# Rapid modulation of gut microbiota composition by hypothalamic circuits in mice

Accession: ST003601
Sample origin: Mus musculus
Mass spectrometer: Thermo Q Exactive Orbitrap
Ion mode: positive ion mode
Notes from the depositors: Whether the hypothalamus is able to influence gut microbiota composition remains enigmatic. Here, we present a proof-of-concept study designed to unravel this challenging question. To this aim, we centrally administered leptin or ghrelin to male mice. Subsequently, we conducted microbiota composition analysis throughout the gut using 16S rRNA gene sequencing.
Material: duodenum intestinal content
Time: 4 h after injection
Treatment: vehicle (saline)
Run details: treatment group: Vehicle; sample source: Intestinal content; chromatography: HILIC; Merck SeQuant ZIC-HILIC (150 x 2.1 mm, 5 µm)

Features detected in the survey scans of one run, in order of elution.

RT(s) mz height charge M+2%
1002 338.1818 4.2e5 - -
1002 260.1714 2.3e5 - -
1002 199.1314 8.8e4 - -
1002 499.2971 5.1e4 - -
1005 317.2180 3.4e5 - -
1008 123.0552 9.7e5 - -
1008 114.0628 4.2e5 - -
1008 285.6656 1.1e5 - -
1008 186.1237 1.1e5 - -
1008 81.0473 1.1e5 - -
1008 333.1917 8.4e4 - -
1008 592.3066 5.9e4 - -
1008 424.7397 5.5e4 - -
1008 156.1018 3.7e4 - -
1011 214.6468 1.2e6 2 -
1011 570.3244 1.2e6 1 4
1011 156.0721 3.9e5 - -
1011 176.1133 3.6e5 - -
1011 347.2284 2.8e5 - -
1011 333.2128 2.8e5 - -
1011 373.2188 1.3e5 - -
1011 132.0965 9.1e4 - -
1011 110.0596 8.1e4 - -
1011 343.2331 7.9e4 - -
1011 121.0839 7.5e4 - -
1011 209.1032 7.0e4 - -
1011 285.1190 6.7e4 - -
1011 116.0671 5.4e4 - -
1011 116.0664 3.5e4 - -
1011 150.0914 3.4e4 - -
1011 95.0240 3.4e4 - -
1014 111.0553 8.6e5 - -
1014 242.6417 3.9e5 2 -
1014 118.0662 3.1e5 - -
1014 187.1804 2.6e5 - -
1014 343.2084 2.3e5 - -
1014 191.0766 1.8e5 - -
1014 171.1127 6.8e4 - -
1014 428.2864 6.6e4 - -
1014 576.3249 6.0e4 - -
1018 155.1269 1.9e6 - -
1018 357.2491 1.8e6 1 -
1018 136.0481 8.9e5 1 4
1018 79.9897 7.5e5 - -
1018 272.1714 6.7e5 - -
1018 232.1653 4.6e5 - -
1018 129.1022 3.4e5 - -
1018 146.1652 3.2e5 - -
1018 169.0946 2.3e5 - -
1018 148.1098 2.1e5 - -
1018 137.1034 2.1e5 - -
1018 276.1914 1.8e5 - -
1018 173.1284 1.4e5 - -
1018 152.0220 1.4e5 - -
1018 247.0373 1.3e5 - -
1018 154.1235 1.2e5 - -
1018 517.2974 7.1e4 - -
1018 228.1705 5.8e4 - -
1018 183.1128 5.5e4 - -
1018 85.0761 4.6e4 - -
1018 341.2179 3.5e4 - -
1021 288.6659 1.2e5 - -
1021 462.2670 1.2e5 - -
1021 386.2395 9.8e4 - -
1021 172.1331 3.4e4 - -
1024 310.1756 1.1e5 - -
1027 246.1809 1.6e6 1 -
1027 74.0601 8.8e5 - -
1027 227.1137 7.2e5 - -
1027 369.2492 6.8e5 1 -
1027 506.3007 1.4e5 2 -
1027 363.2234 6.1e4 - -
1030 128.0706 6.9e5 1 -
1030 123.5942 3.9e5 - -
1030 205.1546 2.6e5 - -
1030 475.2411 1.8e5 - -
1030 241.1293 1.5e5 - -
1030 431.1701 1.0e5 - -
1030 138.0583 3.9e4 - -
1034 257.1241 9.8e5 - -
1034 72.0809 8.2e5 - -
1034 329.1928 5.6e5 - -
1034 86.0964 5.0e5 - -
1034 94.0620 4.3e5 - -
1034 357.1512 2.9e5 - -
1034 279.1061 1.6e5 - -
1034 92.0592 1.1e5 - -
1034 77.0427 1.1e5 - -
1034 138.1157 8.2e4 - -
1034 172.1524 5.0e4 - -
1037 104.0706 1.9e6 - -
1037 74.0965 1.8e6 - -
1037 123.0552 1.1e6 - -
1037 260.1966 6.8e5 - -
1037 141.1134 6.6e5 - -
1037 386.2141 4.1e5 - -
1037 345.2129 1.8e5 - -
1037 206.0552 1.4e5 - -
1037 128.1070 1.4e5 - -
1037 187.1441 1.1e5 - -
1037 597.8522 6.4e4 - -
1037 90.0942 5.4e4 - -
1037 182.0924 4.4e4 - -
1037 154.0862 4.2e4 - -
1037 157.0607 3.9e4 - -
1037 135.0877 3.8e4 - -
1037 156.1131 3.8e4 - -
1037 109.0761 3.4e4 - -
1040 115.0865 4.8e5 - -
1040 244.1654 4.1e5 - -
1040 315.2023 3.0e5 1 -
1040 83.0398 1.6e5 - -
1040 114.0330 1.6e5 - -
1040 475.2871 1.5e5 - -
1040 246.1558 1.5e5 - -
1040 381.1876 1.0e5 - -
1040 269.1071 7.5e4 - -
1040 81.0252 4.8e4 - -
1040 168.1131 4.2e4 - -
1040 144.1383 3.8e4 - -
1043 144.9821 1.0e6 - -
1043 317.1928 7.3e5 - -
1043 114.0624 4.1e5 - -
1043 338.1818 3.6e5 - -
1043 110.0599 9.4e4 - -
1043 150.0775 8.3e4 - -
1043 123.0997 6.9e4 - -
1043 346.2079 4.0e4 - -
1043 148.0797 3.6e4 - -
1043 112.0588 3.5e4 - -
1043 355.3396 3.4e4 - -
1046 359.2033 7.7e4 - -
1046 262.1758 6.8e4 - -
1046 230.2113 4.3e4 - -
1046 123.0917 4.3e4 - -
1046 113.0903 3.5e4 - -
1046 141.0480 3.4e4 - -
1050 428.7843 1.7e5 2 -
1050 202.1549 6.6e4 - -
1050 142.0264 5.4e4 - -
1050 131.1203 4.3e4 - -
1050 267.1715 3.9e4 - -
1050 506.4924 3.7e4 - -
1053 278.1279 6.6e4 - -
1056 284.1350 3.8e5 - -
1056 306.1169 8.2e4 - -
1059 104.0706 1.4e6 - -
1059 288.2278 5.8e5 - -
1059 243.1086 4.8e5 - -
1059 260.1715 1.7e5 - -
1059 347.2033 1.6e5 - -
1059 218.1498 1.5e5 - -
1059 196.0968 1.1e5 - -
1059 301.1867 1.0e5 - -
1059 144.6177 9.0e4 - -
1059 255.1448 6.5e4 - -
1059 185.0921 6.1e4 - -
1059 330.2786 4.1e4 - -
1059 156.1019 4.0e4 - -
1059 239.1488 3.8e4 - -
1063 213.0981 1.5e6 1 -
1063 270.1194 5.5e5 - -
1063 83.0581 3.8e5 - -
1063 213.6391 1.7e5 - -
1063 292.1012 1.2e5 - -
1063 235.0799 1.0e5 - -
1063 265.0904 7.7e4 - -
1063 284.1714 7.7e4 - -
1063 114.0762 4.3e4 - -
1063 224.1280 3.5e4 - -
1066 289.1867 3.1e5 - -
1066 336.2440 7.1e4 - -
1066 377.2138 6.6e4 - -
1066 83.0670 4.3e4 - -
1066 145.0971 3.6e4 - -
1072 331.1973 1.6e5 - -
1072 138.1024 8.2e4 - -
1075 246.1559 1.5e6 1 -
1075 104.0706 1.2e6 - -
1075 167.1179 1.7e5 - -
1075 513.3089 1.5e5 2 -
1082 151.6255 1.9e6 2 -
1082 319.1971 1.2e5 - -
1082 302.2435 9.7e4 - -
1082 90.0941 4.7e4 - -
1085 276.1664 1.8e6 1 -
1085 275.1711 2.0e5 - -
1085 333.1874 9.5e4 - -
1085 287.2439 7.0e4 - -
1085 318.2028 4.2e4 - -
1085 245.1605 3.5e4 - -
1088 170.1651 1.0e6 1 -
1088 141.1134 6.0e5 - -
1088 232.1402 5.0e5 - -
1088 349.2077 4.9e5 - -
1088 345.0777 4.9e4 - -
1091 305.1817 2.2e5 - -
1091 199.1429 1.1e5 - -
1091 332.1924 5.9e4 - -
1091 345.2128 5.3e4 - -
